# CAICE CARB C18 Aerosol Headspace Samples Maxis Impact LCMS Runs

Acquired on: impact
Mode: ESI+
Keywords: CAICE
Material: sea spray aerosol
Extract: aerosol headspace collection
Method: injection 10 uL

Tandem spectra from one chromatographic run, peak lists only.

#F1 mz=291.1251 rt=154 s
249.118 ... 5
232.120 ... 2
231.114 ... 17
219.148 ... 2
210.112 ... 2
205.129 ... 2
204.124 ... 13
203.119 ... 100
198.084 ... 2
193.048 ... 2
185.110 ... 4
173.968 ... 2
170.086 ... 2
160.843 ... 2
147.088 ... 3
146.083 ... 9
145.077 ... 30
132.066 ... 2
132.034 ... 2
119.062 ... 4
115.002 ... 2
112.985 ... 2

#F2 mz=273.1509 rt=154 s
271.185 ... 30
231.073 ... 37
191.971 ... 50
188.109 ... 29
182.106 ... 32
173.962 ... 58
161.107 ... 44
160.118 ... 31
155.081 ... 32
151.082 ... 28
150.977 ... 32
142.956 ... 69
140.106 ... 38
136.076 ... 28
133.078 ... 100
132.960 ... 91
130.956 ... 42
129.068 ... 28
119.060 ... 41
114.946 ... 60
112.951 ... 41
107.092 ... 28

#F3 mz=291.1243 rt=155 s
273.165 ... 3
256.166 ... 2
255.148 ... 5
255.116 ... 2
249.119 ... 2
243.971 ... 2
231.114 ... 8
216.093 ... 2
213.112 ... 2
213.093 ... 2
212.134 ... 2
204.123 ... 14
203.119 ... 100
198.081 ... 2
194.122 ... 2
191.972 ... 2
185.108 ... 2
146.084 ... 14
145.076 ... 33
132.959 ... 2
132.069 ... 4
119.060 ... 5

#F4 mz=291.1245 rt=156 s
274.163 ... 13
273.164 ... 63
256.148 ... 13
255.154 ... 49
213.144 ... 33
203.117 ... 100
198.120 ... 13
197.125 ... 16
185.107 ... 29
183.093 ... 26
172.091 ... 14
160.995 ... 14
158.095 ... 17
146.994 ... 13
146.092 ... 21
145.076 ... 52
141.111 ... 26
133.078 ... 26
132.960 ... 17
132.068 ... 17
131.060 ... 16
123.078 ... 25

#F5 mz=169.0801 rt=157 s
154.061 ... 9
152.066 ... 11
150.108 ... 10
143.068 ... 10
132.082 ... 9
131.058 ... 9
131.001 ... 8
123.109 ... 17
123.080 ... 100
121.010 ... 12
119.039 ... 10
112.987 ... 9
111.086 ... 11
110.055 ... 9
109.065 ... 24
108.084 ... 9
105.068 ... 9
101.061 ... 9
95.042 ... 12
90.957 ... 9
90.019 ... 12
86.943 ... 13

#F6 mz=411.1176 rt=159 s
394.227 ... 23
367.123 ... 18
279.141 ... 18
243.052 ... 24
227.129 ... 23
225.109 ... 50
225.076 ... 41
225.044 ... 100
224.101 ... 19
211.097 ... 31
209.072 ... 18
207.031 ... 36
199.069 ... 27
198.078 ... 17
182.056 ... 17
181.055 ... 51
179.044 ... 22
165.023 ... 22
157.994 ... 21
155.039 ... 25
138.089 ... 17
123.082 ... 25

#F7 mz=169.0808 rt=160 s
151.048 ... 4
149.089 ... 5
147.015 ... 5
132.075 ... 5
131.085 ... 6
124.087 ... 13
123.081 ... 100
121.066 ... 5
111.067 ... 4
111.050 ... 8
109.063 ... 39
108.057 ... 5
107.051 ... 9
106.907 ... 5
105.072 ... 7
101.025 ... 4
95.085 ... 5
95.044 ... 8
94.037 ... 4
93.069 ... 7
92.055 ... 4
66.895 ... 4

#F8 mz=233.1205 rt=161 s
216.114 ... 24
215.120 ... 88
189.136 ... 34
188.130 ... 100
187.125 ... 100
185.113 ... 16
174.112 ... 37
173.108 ... 99
172.095 ... 17
171.093 ... 15
169.085 ... 21
159.095 ... 24
146.083 ... 18
145.074 ... 14
137.939 ... 14
133.061 ... 18
132.962 ... 30
132.068 ... 54
131.060 ... 26
123.090 ... 18
114.946 ... 19
95.049 ... 19

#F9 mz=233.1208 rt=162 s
216.120 ... 10
215.161 ... 7
215.119 ... 100
189.136 ... 12
188.130 ... 18
187.124 ... 94
187.091 ... 8
186.116 ... 10
174.115 ... 16
173.109 ... 30
171.085 ... 5
159.092 ... 11
158.080 ... 9
146.078 ... 9
145.077 ... 26
133.069 ... 11
132.955 ... 5
132.069 ... 100
131.060 ... 27
123.079 ... 5
119.058 ... 9
104.048 ... 8

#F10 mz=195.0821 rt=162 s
180.098 ... 9
165.131 ... 10
163.073 ... 11
155.973 ... 14
152.108 ... 14
152.039 ... 10
147.056 ... 12
141.075 ... 10
140.078 ... 16
139.074 ... 13
138.066 ... 100
134.098 ... 13
132.961 ... 9
128.077 ... 10
124.044 ... 9
123.041 ... 34
110.069 ... 38
109.074 ... 9
108.080 ... 9
105.071 ... 8
98.979 ... 11
92.057 ... 9

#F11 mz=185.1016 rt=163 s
171.088 ... 16
170.083 ... 68
169.077 ... 100
168.067 ... 11
158.076 ... 5
157.077 ... 35
145.070 ... 7
144.126 ... 5
144.068 ... 34
143.062 ... 36
142.062 ... 5
140.056 ... 5
130.041 ... 7
129.043 ... 18
128.965 ... 5
123.081 ... 13
120.996 ... 5
120.046 ... 6
119.088 ... 5
117.069 ... 8
113.957 ... 6
108.062 ... 5

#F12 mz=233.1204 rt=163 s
216.120 ... 6
215.118 ... 62
189.106 ... 6
188.127 ... 23
187.123 ... 63
185.224 ... 5
176.115 ... 9
173.108 ... 20
171.093 ... 9
162.089 ... 6
159.092 ... 9
158.090 ... 10
145.078 ... 24
142.881 ... 6
141.052 ... 9
134.100 ... 7
133.075 ... 16
132.977 ... 6
132.068 ... 100
131.064 ... 16
119.058 ... 25
97.063 ... 9

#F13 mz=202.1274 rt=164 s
187.121 ... 2
186.112 ... 12
185.108 ... 100
183.090 ... 3
171.087 ... 6
170.084 ... 34
169.077 ... 50
168.072 ... 2
163.020 ... 2
158.079 ... 2
157.076 ... 16
146.080 ... 2
145.071 ... 1
144.068 ... 8
143.060 ... 13
131.061 ... 1
130.065 ... 1
130.043 ... 4
129.044 ... 4
123.081 ... 2
102.034 ... 2
98.974 ... 3

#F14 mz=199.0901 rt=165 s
185.108 ... 100
170.086 ... 19
169.078 ... 45
161.080 ... 7
157.076 ... 34
157.010 ... 8
144.068 ... 11
144.043 ... 7
143.059 ... 14
142.062 ... 7
141.053 ... 25
140.962 ... 7
138.968 ... 7
131.070 ... 9
129.041 ... 9
123.080 ... 20
123.043 ... 11
121.065 ... 14
111.079 ... 9
98.972 ... 27
97.063 ... 11
91.099 ... 7

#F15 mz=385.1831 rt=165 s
369.198 ... 18
367.230 ... 25
322.211 ... 27
305.133 ... 16
298.188 ... 35
297.181 ... 100
253.153 ... 20
251.172 ... 77
245.164 ... 20
239.099 ... 46
209.032 ... 28
197.111 ... 26
193.131 ... 32
193.049 ... 16
183.117 ... 25
175.123 ... 22
171.104 ... 27
167.130 ... 16
161.073 ... 20
147.107 ... 17
141.113 ... 16
123.082 ... 21

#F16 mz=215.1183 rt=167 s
199.098 ... 11
187.020 ... 10
170.057 ... 9
169.051 ... 11
163.047 ... 10
150.969 ... 13
145.077 ... 22
142.955 ... 28
142.068 ... 9
140.075 ... 14
139.078 ... 20
137.101 ... 14
135.098 ... 13
133.074 ... 14
132.959 ... 100
132.064 ... 14
131.058 ... 13
130.956 ... 10
116.925 ... 19
114.948 ... 32
109.078 ... 11
105.064 ... 15

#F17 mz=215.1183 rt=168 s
215.121 ... 30
213.140 ... 12
170.093 ... 12
160.097 ... 14
159.091 ... 11
157.080 ... 14
150.969 ... 48
145.072 ... 16
142.955 ... 50
139.075 ... 64
139.004 ... 14
137.098 ... 22
132.958 ... 100
132.068 ... 13
114.947 ... 27
109.101 ... 15
109.084 ... 11
100.938 ... 14
98.976 ... 24
98.899 ... 11
97.065 ... 24
94.073 ... 14

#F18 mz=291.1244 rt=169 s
249.123 ... 4
232.116 ... 1
231.113 ... 7
213.103 ... 3
205.124 ... 1
204.123 ... 12
203.119 ... 100
198.080 ... 1
186.107 ... 1
185.108 ... 3
170.082 ... 2
147.089 ... 1
146.083 ... 9
145.077 ... 26
141.118 ... 1
119.061 ... 2

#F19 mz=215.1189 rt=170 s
215.121 ... 85
213.108 ... 21
199.119 ... 15
196.096 ... 14
184.132 ... 20
173.958 ... 17
166.129 ... 12
165.023 ... 12
161.096 ... 12
157.078 ... 19
150.968 ... 38
150.835 ... 12
149.966 ... 12
147.105 ... 12
143.087 ... 13
142.954 ... 45
139.076 ... 54
133.955 ... 17
132.959 ... 100
131.949 ... 18
97.059 ... 17
96.080 ... 12

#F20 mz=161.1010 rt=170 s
159.096 ... 13
155.001 ... 15
152.958 ... 11
146.078 ... 41
145.076 ... 100
133.068 ... 14
132.069 ... 59
131.060 ... 46
130.999 ... 15
130.048 ... 16
122.061 ... 15
120.059 ... 12
119.083 ... 11
119.060 ... 16
117.966 ... 13
115.970 ... 20
111.981 ... 15
109.068 ... 15
93.067 ... 24
92.045 ... 13
86.903 ... 15
60.996 ... 13

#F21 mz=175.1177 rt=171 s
146.083 ... 2
145.077 ... 12
133.072 ... 9
132.069 ... 100
131.060 ... 25
119.059 ... 5
104.049 ... 1

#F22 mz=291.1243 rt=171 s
250.123 ... 2
249.124 ... 4
247.154 ... 1
243.156 ... 1
231.116 ... 5
213.106 ... 4
205.129 ... 2
204.122 ... 11
203.119 ... 100
189.103 ... 2
188.093 ... 1
185.110 ... 6
159.089 ... 1
158.081 ... 2
147.084 ... 2
146.082 ... 6
145.076 ... 27
145.033 ... 1
141.103 ... 2
123.093 ... 1
119.061 ... 2
111.115 ... 3

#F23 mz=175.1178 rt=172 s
159.094 ... 2
146.080 ... 5
145.077 ... 8
133.072 ... 9
132.068 ... 100
131.061 ... 20
130.065 ... 1
119.059 ... 5
104.049 ... 2

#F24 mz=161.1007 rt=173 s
146.084 ... 11
145.078 ... 18
137.021 ... 7
136.963 ... 7
133.075 ... 14
132.068 ... 100
131.061 ... 24
130.915 ... 8
128.120 ... 9
122.054 ... 7
119.060 ... 30
107.141 ... 6
104.997 ... 6
104.048 ... 9
102.029 ... 6
100.979 ... 7
98.969 ... 6
96.998 ... 10
92.049 ... 6
91.059 ... 9
77.024 ... 6
77.005 ... 6

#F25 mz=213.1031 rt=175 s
199.122 ... 24
174.094 ... 12
173.082 ... 12
167.057 ... 15
162.177 ... 11
161.088 ... 15
158.937 ... 11
152.115 ... 28
150.972 ... 29
146.095 ... 11
144.069 ... 15
143.056 ... 19
142.955 ... 43
140.956 ... 19
138.090 ... 19
132.958 ... 100
130.957 ... 17
125.096 ... 11
125.056 ... 11
116.987 ... 12
114.947 ... 29
110.065 ... 12

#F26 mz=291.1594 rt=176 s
289.187 ... 11
289.152 ... 6
272.168 ... 10
271.136 ... 7
246.172 ... 18
245.166 ... 100
213.120 ... 6
203.135 ... 8
203.115 ... 11
192.127 ... 6
191.970 ... 7
191.117 ... 9
189.104 ... 8
185.927 ... 9
165.113 ... 9
161.112 ... 9
159.091 ... 8
159.032 ... 7
146.085 ... 13
145.077 ... 9
126.057 ... 6
119.060 ... 8

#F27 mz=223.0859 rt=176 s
208.132 ... 14
207.157 ... 19
204.100 ... 20
197.054 ... 15
192.103 ... 100
186.090 ... 15
178.113 ... 15
175.121 ... 15
169.072 ... 25
164.076 ... 18
164.019 ... 15
163.129 ... 18
161.105 ... 25
157.993 ... 15
150.087 ... 21
149.087 ... 24
139.074 ... 18
137.096 ... 25
136.098 ... 21
131.021 ... 19
123.077 ... 20
108.080 ... 15

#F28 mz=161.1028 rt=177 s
146.088 ... 20
145.074 ... 33
145.042 ... 11
143.061 ... 35
140.973 ... 11
137.030 ... 10
136.110 ... 10
133.074 ... 22
132.068 ... 100
131.061 ... 49
130.046 ... 12
128.059 ... 9
120.061 ... 11
119.060 ... 21
116.028 ... 12
112.987 ... 9
106.073 ... 11
104.046 ... 11
104.019 ... 9
102.997 ... 12
91.054 ... 10
51.017 ... 10

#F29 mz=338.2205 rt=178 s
338.224 ... 7
336.183 ... 7
319.208 ... 7
301.192 ... 7
248.072 ... 6
239.127 ... 7
213.126 ... 14
207.161 ... 5
191.065 ... 8
190.064 ... 6
181.084 ... 6
172.992 ... 8
170.090 ... 7
168.956 ... 6
167.118 ... 6
167.058 ... 6
147.073 ... 7
141.118 ... 10
123.081 ... 11
122.096 ... 5
113.113 ... 12
112.111 ... 100

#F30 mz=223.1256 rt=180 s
207.099 ... 15
202.950 ... 13
194.083 ... 14
193.133 ... 23
189.133 ... 13
181.088 ... 47
165.105 ... 12
154.904 ... 12
153.091 ... 20
152.105 ... 14
151.116 ... 27
149.092 ... 12
148.110 ... 18
141.111 ... 23
135.110 ... 25
135.081 ... 100
123.079 ... 44
121.068 ... 13
112.069 ... 13
111.044 ... 31
97.065 ... 12
83.068 ... 13

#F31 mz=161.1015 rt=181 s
158.086 ... 11
146.086 ... 14
145.077 ... 31
139.004 ... 9
137.023 ... 11
135.052 ... 12
133.079 ... 20
132.102 ... 14
132.069 ... 100
131.061 ... 42
130.074 ... 9
119.079 ... 9
119.056 ... 19
113.959 ... 10
109.064 ... 10
106.057 ... 12
105.068 ... 12
104.052 ... 10
100.092 ... 10
97.970 ... 11
77.975 ... 11
74.956 ... 10

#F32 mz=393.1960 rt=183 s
377.198 ... 39
305.071 ... 22
220.100 ... 28
209.116 ... 25
209.078 ... 73
207.100 ... 24
198.092 ... 22
194.141 ... 24
194.105 ... 23
192.069 ... 30
191.070 ... 100
183.024 ... 23
179.075 ... 23
154.128 ... 22
153.002 ... 22
150.037 ... 23
145.855 ... 25
137.123 ... 22
130.063 ... 23
126.131 ... 24
112.109 ... 23
109.066 ... 26

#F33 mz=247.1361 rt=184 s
231.146 ... 2
230.137 ... 15
229.135 ... 100
211.126 ... 2
203.150 ... 2
202.144 ... 9
201.139 ... 67
187.125 ... 7
185.106 ... 3
177.091 ... 2
173.107 ... 4
172.098 ... 5
171.094 ... 3
159.092 ... 5
158.083 ... 4
146.083 ... 7
145.076 ... 36
133.074 ... 13
132.068 ... 86
131.061 ... 28
123.080 ... 4
119.061 ... 2

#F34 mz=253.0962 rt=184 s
236.078 ... 33
235.092 ... 83
234.141 ... 37
217.079 ... 72
195.034 ... 36
193.126 ... 33
192.068 ... 34
191.103 ... 43
188.087 ... 39
185.107 ... 51
179.030 ... 56
177.028 ... 33
168.927 ... 54
162.132 ... 37
154.165 ... 34
153.046 ... 35
138.107 ... 33
132.956 ... 100
127.037 ... 38
111.987 ... 34
111.037 ... 32
98.059 ... 32

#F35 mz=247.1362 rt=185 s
245.166 ... 6
230.140 ... 8
229.135 ... 100
211.126 ... 9
202.143 ... 11
201.140 ... 73
187.125 ... 15
173.106 ... 5
172.102 ... 11
171.089 ... 9
159.093 ... 11
157.074 ... 5
155.068 ... 5
149.094 ... 5
146.083 ... 11
145.077 ... 37
133.071 ... 19
132.068 ... 100
131.091 ... 5
131.061 ... 40
119.061 ... 8
109.103 ... 4

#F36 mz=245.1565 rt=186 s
229.135 ... 21
227.156 ... 8
203.156 ... 9
201.138 ... 10
188.125 ... 7
187.124 ... 28
172.100 ... 11
171.092 ... 4
160.095 ... 5
159.090 ... 12
158.107 ... 4
158.083 ... 4
147.085 ... 8
146.084 ... 56
145.076 ... 100
139.007 ... 4
133.071 ... 5
132.068 ... 14
131.060 ... 7
119.059 ... 15
109.103 ... 4
95.082 ... 4

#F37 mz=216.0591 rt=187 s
191.971 ... 27
183.089 ... 17
168.986 ... 25
165.028 ... 16
159.094 ... 21
147.037 ... 17
144.963 ... 15
142.990 ... 16
142.950 ... 55
140.033 ... 18
139.075 ... 24
137.100 ... 17
134.964 ... 16
133.961 ... 15
132.957 ... 100
131.949 ... 40
121.068 ... 19
114.948 ... 20
107.061 ... 31
99.026 ... 15
98.973 ... 15
80.932 ... 16

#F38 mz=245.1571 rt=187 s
230.144 ... 8
229.137 ... 9
227.156 ... 12
212.116 ... 7
203.154 ... 10
201.138 ... 8
197.113 ... 7
188.126 ... 10
187.125 ... 23
186.123 ... 9
172.099 ... 7
167.105 ... 7
164.111 ... 8
159.094 ... 7
159.059 ... 8
147.093 ... 9
146.083 ... 65
145.077 ... 100
139.080 ... 7
132.068 ... 8
131.066 ... 14
119.058 ... 15

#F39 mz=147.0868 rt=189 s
145.072 ... 1
134.077 ... 2
133.072 ... 11
132.069 ... 100
131.061 ... 50
120.062 ... 3
119.061 ... 12
118.055 ... 2
109.010 ... 1
105.052 ... 1
104.049 ... 5
92.048 ... 2
87.045 ... 1

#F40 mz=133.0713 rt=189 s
131.087 ... 9
131.061 ... 32
130.065 ... 11
123.963 ... 12
119.048 ... 8
118.052 ... 21
98.973 ... 9
93.052 ... 22
92.048 ... 100
91.010 ... 10
84.985 ... 10
77.033 ... 9
76.015 ... 11
73.066 ... 9
65.082 ... 8
64.992 ... 11
58.956 ... 9

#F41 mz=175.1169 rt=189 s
173.098 ... 3
169.015 ... 2
159.096 ... 2
146.081 ... 7
145.077 ... 21
143.064 ... 3
133.944 ... 2
133.071 ... 12
132.961 ... 2
132.172 ... 3
132.068 ... 100
131.061 ... 27
119.059 ... 7
109.874 ... 2
98.973 ... 3
97.992 ... 2
92.047 ... 3
91.056 ... 2
85.998 ... 3
76.060 ... 3
54.983 ... 3
46.940 ... 3

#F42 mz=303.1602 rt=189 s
285.159 ... 8
263.169 ... 7
262.162 ... 12
261.162 ... 40
245.138 ... 8
244.133 ... 51
243.150 ... 6
226.124 ... 7
219.148 ... 14
203.128 ... 12
202.123 ... 47
201.113 ... 19
200.108 ... 22
186.093 ... 14
163.098 ... 19
162.092 ... 100
160.112 ... 7
150.092 ... 22
144.080 ... 12
134.098 ... 7
133.077 ... 6
112.075 ... 43

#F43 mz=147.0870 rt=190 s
145.077 ... 2
133.072 ... 8
132.069 ... 100
131.060 ... 39
119.059 ... 10
118.052 ... 1
115.055 ... 1
105.056 ... 1
104.049 ... 4

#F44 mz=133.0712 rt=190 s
131.108 ... 24
131.057 ... 70
128.059 ... 16
118.055 ... 71
115.044 ... 15
106.071 ... 22
104.044 ... 16
102.941 ... 23
100.967 ... 17
99.925 ... 18
93.053 ... 21
92.047 ... 100
78.878 ... 27
68.968 ... 18
56.900 ... 16
55.042 ... 16

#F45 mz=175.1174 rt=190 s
173.113 ... 5
172.986 ... 2
171.037 ... 2
157.080 ... 6
148.992 ... 2
148.116 ... 2
146.083 ... 6
145.076 ... 15
143.057 ... 2
138.035 ... 2
133.072 ... 9
132.068 ... 100
131.060 ... 25
131.015 ... 2
129.966 ... 3
126.925 ... 2
119.061 ... 7
113.951 ... 2
100.869 ... 2
98.976 ... 4
97.016 ... 2
96.887 ... 3

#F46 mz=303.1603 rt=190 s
262.171 ... 45
261.163 ... 50
245.134 ... 35
244.133 ... 40
229.137 ... 22
217.078 ... 26
204.105 ... 31
203.129 ... 27
202.122 ... 51
201.120 ... 24
200.105 ... 70
199.062 ... 28
199.004 ... 22
186.086 ... 29
185.109 ... 70
163.098 ... 34
162.092 ... 100
151.094 ... 29
150.092 ... 50
137.128 ... 21
112.077 ... 99
96.078 ... 21

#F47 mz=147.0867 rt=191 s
145.077 ... 3
133.072 ... 6
132.068 ... 100
131.061 ... 51
120.083 ... 1
120.063 ... 1
119.060 ... 12
118.048 ... 2
104.049 ... 2
92.048 ... 2
57.933 ... 1

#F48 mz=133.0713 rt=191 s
131.060 ... 34
126.135 ... 22
125.941 ... 18
118.048 ... 57
106.063 ... 22
104.047 ... 17
98.967 ... 13
94.052 ... 17
93.054 ... 19
92.957 ... 16
92.049 ... 100
89.894 ... 13

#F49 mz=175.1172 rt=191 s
169.020 ... 2
159.089 ... 7
158.089 ... 4
146.080 ... 6
145.078 ... 19
136.075 ... 4
133.070 ... 7
132.959 ... 2
132.068 ... 100
131.979 ... 3
131.061 ... 24
129.037 ... 3
128.068 ... 3
123.136 ... 2
120.035 ... 3
119.970 ... 2
119.059 ... 12
117.065 ... 2
105.072 ... 2
104.045 ... 5
98.972 ... 3
96.996 ... 2

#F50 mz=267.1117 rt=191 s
249.111 ... 100
224.169 ... 21
216.018 ... 22
199.146 ... 21
191.068 ... 27
185.107 ... 26
178.098 ... 21
175.074 ... 22
171.072 ... 23
166.116 ... 21
163.035 ... 21
161.095 ... 47
157.078 ... 21
153.073 ... 23
149.100 ... 35
148.068 ... 23
138.095 ... 25
135.051 ... 23
134.095 ... 38
123.090 ... 21
95.084 ... 23
83.057 ... 20

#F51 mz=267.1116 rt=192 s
249.112 ... 91
248.115 ... 47
239.134 ... 43
221.080 ... 43
203.106 ... 44
199.061 ... 39
191.067 ... 43
179.110 ... 42
178.125 ... 40
177.105 ... 42
176.111 ... 50
173.029 ... 38
167.118 ... 42
165.121 ... 38
162.091 ... 45
161.099 ... 100
154.976 ... 36
139.072 ... 52
137.102 ... 36
123.078 ... 46
119.085 ... 39
95.061 ... 39

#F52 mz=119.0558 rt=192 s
119.060 ... 100
102.031 ... 7
93.084 ... 7
92.068 ... 8
92.046 ... 15
70.036 ... 8

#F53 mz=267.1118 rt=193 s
249.187 ... 80
246.128 ... 57
219.152 ... 60
208.986 ... 56
207.149 ... 90
202.098 ... 64
195.103 ... 56
187.112 ... 58
176.098 ... 58
165.091 ... 87
156.075 ... 89
149.103 ... 62
146.024 ... 62
136.045 ... 56
135.078 ... 83
135.038 ... 57
123.114 ... 100
119.059 ... 89
117.071 ... 55
109.071 ... 64
94.017 ... 58
89.016 ... 76

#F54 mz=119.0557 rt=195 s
103.979 ... 100
92.052 ... 95
65.031 ... 43
47.899 ... 73

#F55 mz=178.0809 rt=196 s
176.126 ... 2
167.059 ... 2
160.076 ... 8
150.098 ... 2
137.079 ... 12
136.076 ... 100
135.068 ... 31
134.064 ... 3
133.071 ... 5
132.065 ... 3
121.049 ... 3
120.045 ... 21
119.067 ... 2
118.064 ... 3
117.058 ... 3
108.081 ... 2
108.044 ... 2
107.069 ... 2
106.063 ... 8
95.068 ... 3
94.065 ... 31
93.056 ... 5

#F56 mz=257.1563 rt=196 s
255.153 ... 12
239.155 ... 11
215.117 ... 11
199.125 ... 37
188.124 ... 28
187.124 ... 90
186.117 ... 12
185.113 ... 17
172.098 ... 14
171.091 ... 15
159.090 ... 29
146.083 ... 10
145.079 ... 34
142.953 ... 13
134.090 ... 11
133.076 ... 58
132.959 ... 17
132.068 ... 100
131.949 ... 14
131.061 ... 99
114.946 ... 14
98.975 ... 19

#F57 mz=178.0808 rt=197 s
176.127 ... 6
175.123 ... 3
160.074 ... 13
146.078 ... 3
138.097 ... 4
137.079 ... 10
136.076 ... 100
135.068 ... 29
134.098 ... 4
133.071 ... 11
132.065 ... 4
131.059 ... 4
120.045 ... 17
118.063 ... 6
117.057 ... 3
106.065 ... 3
100.987 ... 3
98.972 ... 7
95.065 ... 4
94.064 ... 31
93.057 ... 4
92.050 ... 4

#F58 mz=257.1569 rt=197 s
240.127 ... 14
215.154 ... 14
199.125 ... 39
197.108 ... 16
187.123 ... 61
171.091 ... 19
159.091 ... 16
158.936 ... 22
145.075 ... 20
142.951 ... 15
135.092 ... 13
134.094 ... 14
133.074 ... 20
132.959 ... 27
132.067 ... 100
131.947 ... 18
131.061 ... 69
119.057 ... 15
112.075 ... 14
111.082 ... 13
109.060 ... 13
98.975 ... 23

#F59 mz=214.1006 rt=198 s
184.098 ... 26
159.093 ... 14
157.085 ... 17
153.051 ... 13
150.974 ... 14
149.094 ... 18
145.037 ... 11
143.954 ... 11
142.953 ... 40
139.093 ... 15
138.091 ... 62
132.958 ... 100
131.951 ... 13
130.962 ... 16
123.080 ... 20
114.947 ... 26
112.991 ... 18
110.977 ... 12
110.094 ... 12
109.062 ... 15
108.049 ... 12
53.894 ... 12

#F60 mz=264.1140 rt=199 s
247.112 ... 6
246.114 ... 36
228.106 ... 9
219.118 ... 6
218.119 ... 26
204.101 ... 5
202.086 ... 23
200.108 ... 15
193.107 ... 11
192.103 ... 100
188.071 ... 7
186.089 ... 5
174.089 ... 10
164.105 ... 5
163.106 ... 6
150.091 ... 13
149.085 ... 10
148.076 ... 6
136.074 ... 5
135.080 ... 5
134.061 ... 6
120.066 ... 4
